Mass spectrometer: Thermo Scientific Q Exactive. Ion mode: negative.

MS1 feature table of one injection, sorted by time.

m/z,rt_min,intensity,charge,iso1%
120.987,4.42,4.2e4,-,-
319.176,4.42,4.2e4,-,-
236.096,4.42,3.7e4,-,-
127.015,4.42,3.6e4,-,-
154.051,4.42,3.5e4,-,-
437.239,4.42,3.4e4,-,-
224.166,4.42,3.3e4,-,-
170.082,4.42,3.1e4,-,-
197.049,4.42,3.1e4,-,-
303.181,4.42,2.9e4,-,-
227.092,4.42,2.9e4,-,-
283.155,4.42,2.9e4,-,-
195.102,4.42,2.9e4,-,-
113.061,4.43,2.6e5,-,-
135.971,4.43,2.0e5,-,-
117.069,4.43,1.2e5,-,-
273.134,4.43,9.1e4,-,-
136.017,4.43,6.7e4,-,-
146.025,4.43,6.5e4,-,-
299.150,4.43,6.4e4,-,-
180.033,4.43,6.0e4,-,-
95.050,4.43,6.0e4,-,-
275.114,4.43,5.9e4,-,-
321.155,4.43,5.8e4,-,-
257.139,4.43,4.4e4,-,-
196.011,4.43,4.0e4,-,-
205.004,4.43,3.6e4,-,-
109.066,4.43,3.4e4,-,-
200.023,4.43,3.3e4,-,-
235.119,4.43,3.3e4,-,-
156.067,4.43,3.3e4,-,-
127.007,4.43,3.3e4,-,-
156.075,4.43,3.2e4,-,-
234.150,4.43,3.1e4,-,-
287.114,4.43,3.0e4,-,-
211.098,4.43,3.0e4,-,-
217.072,4.43,3.0e4,-,-
177.077,4.44,1.8e5,-,-
135.045,4.44,1.6e5,-,-
121.972,4.44,1.6e5,-,-
117.056,4.44,1.6e5,-,-
99.045,4.44,1.4e5,-,-
124.991,4.44,1.3e5,-,-
190.036,4.44,1.2e5,-,-
161.885,4.44,7.6e4,-,-
105.955,4.44,6.2e4,-,-
167.071,4.44,5.9e4,-,-
139.015,4.44,5.8e4,-,-
139.076,4.44,5.3e4,-,-
379.197,4.44,5.1e4,-,-
98.949,4.44,4.8e4,-,-
183.037,4.44,4.6e4,-,-
230.103,4.44,4.6e4,-,-
139.051,4.44,3.7e4,-,-
185.093,4.44,3.4e4,-,-
110.976,4.44,3.3e4,-,-
319.140,4.44,3.2e4,-,-
151.076,4.44,3.0e4,-,-
163.882,4.44,2.9e4,-,-
227.129,4.44,2.8e4,-,-
159.887,4.45,1.7e5,-,-
291.145,4.45,9.7e4,-,-
183.066,4.45,8.6e4,-,-
102.020,4.45,7.3e4,-,-
120.980,4.45,7.1e4,-,-
137.061,4.45,6.5e4,-,-
391.197,4.45,5.2e4,-,-
178.089,4.45,5.1e4,-,-
271.119,4.45,4.9e4,-,-
87.020,4.45,4.8e4,-,-
419.229,4.45,4.7e4,-,-
199.009,4.45,4.6e4,-,-
117.078,4.45,4.5e4,-,-
301.129,4.45,3.7e4,-,-
125.014,4.45,3.7e4,-,-
229.144,4.45,3.3e4,-,-
148.906,4.46,1.6e5,-,-
97.029,4.46,5.8e4,-,-
108.046,4.46,5.5e4,-,-
83.050,4.46,4.1e4,-,-
373.187,4.46,3.8e4,-,-
165.038,4.47,3.1e5,-,-
114.936,4.47,2.2e5,-,-
116.032,4.47,1.8e5,-,-
281.098,4.47,5.4e4,-,-
245.139,4.47,4.2e4,-,-
101.981,4.47,4.0e4,-,-
438.198,4.47,3.6e4,-,-
345.192,4.47,3.1e4,-,-
222.096,4.48,7.9e4,-,-
119.947,4.48,4.9e4,-,-
84.009,4.48,3.7e4,-,-
219.124,4.48,3.7e4,-,-
346.260,4.48,3.5e4,-,-
248.973,4.48,3.0e4,-,-
231.124,4.48,2.9e4,-,-
148.906,4.49,1.8e5,-,-
83.001,4.49,6.1e4,-,-
221.100,4.49,3.5e4,-,-
118.969,4.50,3.6e4,-,-
